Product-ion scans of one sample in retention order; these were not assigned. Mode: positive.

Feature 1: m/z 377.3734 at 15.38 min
183.066 18
197.124 20
209.140 16
211.061 19
223.101 13
237.099 17
249.139 41
251.154 95
252.184 27
253.140 21
283.227 17
293.186 100
294.185 16
307.139 22

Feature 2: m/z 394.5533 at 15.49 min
134.072 100
135.118 9
282.207 7
322.235 28
323.218 38
324.240 4

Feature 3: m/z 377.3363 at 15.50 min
183.068 11
185.125 8
197.057 10
213.109 8
251.143 47
253.115 22
265.250 7
279.192 10
283.197 15
293.162 100
294.159 11
297.200 14
307.221 24
335.206 7

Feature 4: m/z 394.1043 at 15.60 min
134.067 10
199.090 6
211.106 8
213.112 5
251.150 6
267.136 23
268.130 100
269.143 33
283.218 5
309.139 4
323.208 4
335.181 12
375.305 5

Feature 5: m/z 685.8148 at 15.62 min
383.303 36
388.959 59
405.177 71
515.295 94
515.460 55
559.340 72
575.463 59
599.522 34
640.212 52
653.178 52
655.211 64
659.334 100
666.116 96
673.303 71

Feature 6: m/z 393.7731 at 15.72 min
134.082 39
199.065 6
211.141 9
251.189 9
267.146 22
268.142 100
269.145 38
270.121 6
291.158 6
309.129 7
322.195 22
323.184 12
335.245 20
336.206 6

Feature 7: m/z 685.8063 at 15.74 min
351.022 50
429.366 46
431.334 37
494.366 53
503.397 40
513.237 100
513.537 30
565.182 38
640.232 82
641.341 41
647.365 33
665.273 49
666.430 45
669.403 52

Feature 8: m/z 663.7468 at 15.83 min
495.252 25
496.219 19
497.210 4
551.278 82
552.301 39
553.338 5
607.326 100
608.289 25

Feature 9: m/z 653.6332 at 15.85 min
271.179 10
313.168 38
314.197 6
317.138 25
329.165 20
371.209 100
372.187 17
373.174 14

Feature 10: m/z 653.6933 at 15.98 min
271.062 8
313.092 22
315.155 12
317.156 38
318.197 10
319.182 50
329.140 20
371.199 100
372.192 12
373.247 13
374.183 8
375.293 23
619.417 8
635.353 9

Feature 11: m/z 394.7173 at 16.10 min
134.076 49
173.115 14
199.139 10
227.114 10
267.146 11
268.156 28
269.117 100
271.227 17
293.162 12
311.219 20
322.221 14
323.229 20
337.210 20
377.259 28

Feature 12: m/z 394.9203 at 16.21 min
134.088 100
135.086 12
251.075 14
268.139 75
269.173 48
282.183 17
283.257 11
311.205 15
322.213 38
323.255 55
324.258 15
335.219 14
375.291 21
377.302 27

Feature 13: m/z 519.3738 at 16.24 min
237.113 51
238.152 12
349.201 11
405.324 10
459.297 8
469.462 8
473.260 9
477.319 100
478.415 20
479.407 8
500.180 8
502.449 10
503.223 13
517.304 67

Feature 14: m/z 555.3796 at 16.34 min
461.341 24
519.388 100
520.388 28

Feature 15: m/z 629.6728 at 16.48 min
291.092 100
292.111 19
319.203 61
320.215 14
347.167 38
372.246 24
373.214 28
375.261 57
390.232 20
415.185 18
457.285 17
474.295 25
595.317 14
611.551 18

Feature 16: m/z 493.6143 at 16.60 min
269.071 13
381.247 100
382.238 22

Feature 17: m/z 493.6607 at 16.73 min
230.085 8
241.022 8
243.065 6
269.049 29
381.199 100
382.193 32
383.263 8
421.185 9
443.377 7
447.271 9
449.285 16
474.347 14
475.399 8
477.232 7

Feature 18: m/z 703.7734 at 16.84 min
317.138 17
339.219 44
350.117 20
368.054 19
395.147 21
419.158 39
501.806 29
569.287 100
574.685 18
623.386 31
642.145 32
650.521 34
659.283 23
685.331 26

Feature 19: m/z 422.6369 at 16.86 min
134.086 18
148.081 11
296.175 5
322.242 11
336.231 100
337.238 41
338.259 5
350.252 9
351.247 7

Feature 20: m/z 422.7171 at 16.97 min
134.082 11
148.091 9
296.174 7
322.231 10
323.219 4
336.221 100
337.243 23
350.199 10
351.194 5

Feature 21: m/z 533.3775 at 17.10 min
195.031 67
205.042 7
251.046 36
317.317 7
327.275 8
339.302 23
349.166 27
467.161 12
481.488 12
513.418 8
514.400 11
515.254 16
516.275 8
531.355 100

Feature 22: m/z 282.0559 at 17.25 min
122.052 23
123.072 12
149.074 15
152.937 19
180.006 100
182.041 29
184.167 16
230.063 12
240.175 15
245.245 15
247.160 69
263.167 13
264.103 13
265.201 52

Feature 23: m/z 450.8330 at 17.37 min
134.078 42
190.118 83
191.144 17
210.043 10
306.159 35
307.222 13
308.197 10
310.315 16
312.326 64
321.105 15
322.226 100
323.211 30
378.296 21
379.206 27

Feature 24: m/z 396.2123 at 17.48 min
131.166 5
134.089 15
284.128 5
295.238 5
311.118 10
322.250 12
323.228 7
340.328 100
341.352 24
376.876 5
377.238 15
378.149 4
379.356 8
394.239 7

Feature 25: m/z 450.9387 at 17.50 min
134.098 11
172.138 9
239.069 22
312.361 100
313.291 9
321.079 12
322.163 16
323.283 12
337.128 13
338.281 11
379.322 10
399.453 10
431.364 8
449.304 8

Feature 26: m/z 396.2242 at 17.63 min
134.072 100
241.161 17
268.108 24
269.194 32
311.053 54
322.266 62
323.274 64
324.145 25
340.324 32
348.191 37
349.192 32
377.147 54
377.334 24
394.285 24

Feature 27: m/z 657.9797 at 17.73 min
319.196 100
320.166 16
321.163 4
339.299 7
375.231 55
376.281 7
640.353 4

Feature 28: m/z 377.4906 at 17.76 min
157.102 10
195.137 13
209.125 13
212.835 9
227.164 17
241.234 9
251.157 38
253.151 22
279.207 13
283.281 17
293.163 100
297.240 14
307.203 12
333.053 9

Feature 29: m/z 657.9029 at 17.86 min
319.186 100
320.181 18
375.181 47
376.260 9
377.241 4

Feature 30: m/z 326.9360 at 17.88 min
184.235 6
186.203 100
187.208 16
197.013 6
292.076 5
293.062 6
300.067 11
303.734 4

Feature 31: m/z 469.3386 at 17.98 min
299.240 34
326.123 23
327.152 30
328.171 39
329.150 25
337.118 68
339.143 100
340.097 29
385.684 26
392.695 23
406.261 34
420.749 23
427.302 23
434.281 30

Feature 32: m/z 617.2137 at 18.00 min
261.234 16
279.259 18
337.217 27
339.321 17
401.331 15
463.326 15
506.434 14
523.344 15
541.453 20
545.275 17
597.370 100
597.530 23
598.414 67
599.474 30

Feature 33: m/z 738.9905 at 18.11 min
236.119 22
456.365 100
457.348 33
474.355 50
475.360 10
482.390 51
483.346 15
500.368 16
599.416 5

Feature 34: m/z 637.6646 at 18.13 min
301.277 23
303.194 27
335.370 34
357.223 100
359.229 43
379.714 25
431.772 24
495.502 37
584.679 27
590.587 23
606.718 24
618.416 46
619.308 25
636.158 26

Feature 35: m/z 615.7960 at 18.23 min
261.246 8
313.255 7
317.249 7
337.295 9
339.266 10
447.296 9
505.384 9
523.397 34
524.467 11
531.305 8
541.394 9
579.485 8
597.415 100
598.430 32

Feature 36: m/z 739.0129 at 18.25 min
236.114 15
456.337 100
457.370 28
474.387 55
475.381 14
482.335 51
483.347 16
500.369 13
599.439 4

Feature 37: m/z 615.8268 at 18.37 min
279.261 8
335.203 11
337.223 10
339.265 10
503.300 8
505.483 25
523.372 13
541.349 12
559.418 9
574.578 9
582.556 8
596.440 9
597.437 100
598.467 43

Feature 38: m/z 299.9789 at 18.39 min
180.023 26
218.961 9
236.819 11
275.721 4
276.804 5
280.043 100
280.865 6
281.118 8

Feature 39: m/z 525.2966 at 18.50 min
361.847 100
443.759 60
444.024 94
445.227 51
463.931 39
464.997 43
477.966 36
478.685 36
501.036 50
505.522 49
505.995 43
506.981 42
507.563 37
514.256 52

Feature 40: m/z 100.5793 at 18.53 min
100.024 6
101.044 100

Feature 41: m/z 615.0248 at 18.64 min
552.732 17
553.752 100
554.765 28
555.561 13
567.753 55
568.692 19
572.828 16
574.240 16
577.061 13
591.817 16
592.572 13
596.804 13
597.633 16
613.238 26

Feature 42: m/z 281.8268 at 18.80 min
135.166 5
153.087 11
180.027 100
181.114 8
182.030 13
198.233 7
247.228 20
249.123 6
265.209 22

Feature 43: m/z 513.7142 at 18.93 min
385.021 51
485.703 52
486.254 53
486.863 49
487.248 100
492.963 48
493.985 63
494.853 66
495.751 71
505.114 60
505.756 54
506.154 48
506.345 53
506.757 90

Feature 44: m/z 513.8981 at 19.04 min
447.055 47
449.023 61
467.960 39
477.405 72
485.723 46
491.027 42
492.300 53
496.116 44
504.913 100
505.401 63
506.765 95
507.474 58
508.185 40
508.668 54

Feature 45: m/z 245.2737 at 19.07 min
120.140 100
121.156 16
123.103 13
133.076 10
141.053 11
172.968 62
174.116 14
188.959 19
199.147 16
203.897 18
215.128 23
217.025 57
225.959 33
226.928 10

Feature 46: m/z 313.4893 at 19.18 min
109.121 100
123.101 48
125.073 33
137.071 53
171.172 27
173.022 27
239.084 44
253.897 27
257.188 79
268.038 42
269.861 37
289.740 46
291.720 32
296.260 36

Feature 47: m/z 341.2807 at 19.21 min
108.085 17
109.104 30
111.147 38
123.108 46
217.959 18
265.187 100
283.241 28
285.185 18
293.803 25
295.808 22
312.168 19
324.305 20
327.741 18
339.369 33

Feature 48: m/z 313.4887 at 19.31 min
103.130 95
123.017 98
137.104 89
175.084 88
186.009 58
220.274 49
239.134 55
247.210 76
248.932 73
251.733 80
257.174 100
269.710 78
274.752 85
283.815 61

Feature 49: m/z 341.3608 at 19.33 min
109.076 75
110.001 58
137.068 100
248.148 45
261.741 50
282.109 86
294.814 48
304.198 65
312.142 64
313.179 49
319.054 47
322.221 73
323.194 46
329.086 68

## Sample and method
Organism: Fungi
Mass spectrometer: amaZon X
Preparation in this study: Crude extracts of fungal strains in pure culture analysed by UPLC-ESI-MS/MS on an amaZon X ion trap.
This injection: setting: root endosphere isolate; method: UPLC-ESI-MS/MS, amaZon X; material: crude extract of pure fungal culture
Project: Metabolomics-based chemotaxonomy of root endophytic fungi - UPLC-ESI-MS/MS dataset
